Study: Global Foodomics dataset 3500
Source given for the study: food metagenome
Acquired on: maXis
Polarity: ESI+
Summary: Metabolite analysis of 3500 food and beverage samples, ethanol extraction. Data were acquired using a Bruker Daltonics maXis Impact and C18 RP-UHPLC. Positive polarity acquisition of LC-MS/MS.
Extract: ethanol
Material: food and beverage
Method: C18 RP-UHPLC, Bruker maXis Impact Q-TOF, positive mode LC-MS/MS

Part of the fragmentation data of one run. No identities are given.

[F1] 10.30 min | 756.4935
115.079(2%)
184.074(4%)
475.290(3%)
533.341(3%)
733.491(5%)
733.989(3%)
756.492(100%)

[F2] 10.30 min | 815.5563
117.092(2%)
505.330(2%)
621.414(3%)
679.462(2%)
815.560(100%)

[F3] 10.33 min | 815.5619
117.090(1%)
157.123(2%)
184.074(2%)
186.123(2%)
215.144(2%)
233.174(2%)
273.189(2%)
389.247(2%)
447.296(3%)
505.332(2%)
563.378(2%)
564.384(2%)
679.468(2%)
815.558(100%)

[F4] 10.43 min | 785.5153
87.045(5%)
184.074(5%)
284.817(5%)
762.498(3%)
763.007(4%)
785.512(100%)

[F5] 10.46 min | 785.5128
87.045(3%)
184.070(4%)
475.289(3%)
533.335(2%)
591.372(2%)
649.421(2%)
762.513(5%)
785.513(100%)

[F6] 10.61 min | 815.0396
87.047(3%)
200.121(3%)
359.202(3%)
417.247(5%)
475.287(4%)
533.332(3%)
591.365(2%)
650.424(2%)
707.458(2%)
791.533(5%)
812.563(3%)
815.038(100%)

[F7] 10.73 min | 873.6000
117.091(4%)
233.177(3%)
389.247(5%)
447.291(2%)
505.336(3%)
563.385(3%)
564.390(2%)
621.418(4%)
679.471(3%)
737.505(3%)
795.526(3%)
873.600(100%)

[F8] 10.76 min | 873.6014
99.078(1%)
117.091(1%)
157.122(2%)
175.133(3%)
244.166(2%)
389.257(2%)
447.295(2%)
563.387(3%)
621.427(2%)
679.444(2%)
737.510(3%)
873.602(100%)

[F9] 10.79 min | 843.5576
87.044(3%)
319.212(2%)
475.287(4%)
533.328(4%)
591.372(3%)
649.405(2%)
707.463(2%)
708.458(3%)
820.554(3%)
841.556(2%)
843.558(100%)

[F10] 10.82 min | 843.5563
417.241(3%)
475.284(4%)
649.404(3%)
821.053(3%)
843.558(100%)

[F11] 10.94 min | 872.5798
87.046(2%)
200.121(3%)
203.127(2%)
287.184(2%)
417.247(4%)
475.290(3%)
533.327(4%)
534.331(1%)
591.376(2%)
649.419(3%)
707.448(3%)
765.500(2%)
766.494(1%)
823.534(2%)
824.554(2%)
849.588(2%)
850.073(2%)
870.084(2%)
872.575(100%)

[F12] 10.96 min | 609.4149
297.294(3%)
310.311(4%)
380.245(4%)
389.245(3%)
505.340(3%)
607.412(4%)
607.529(3%)
609.414(100%)
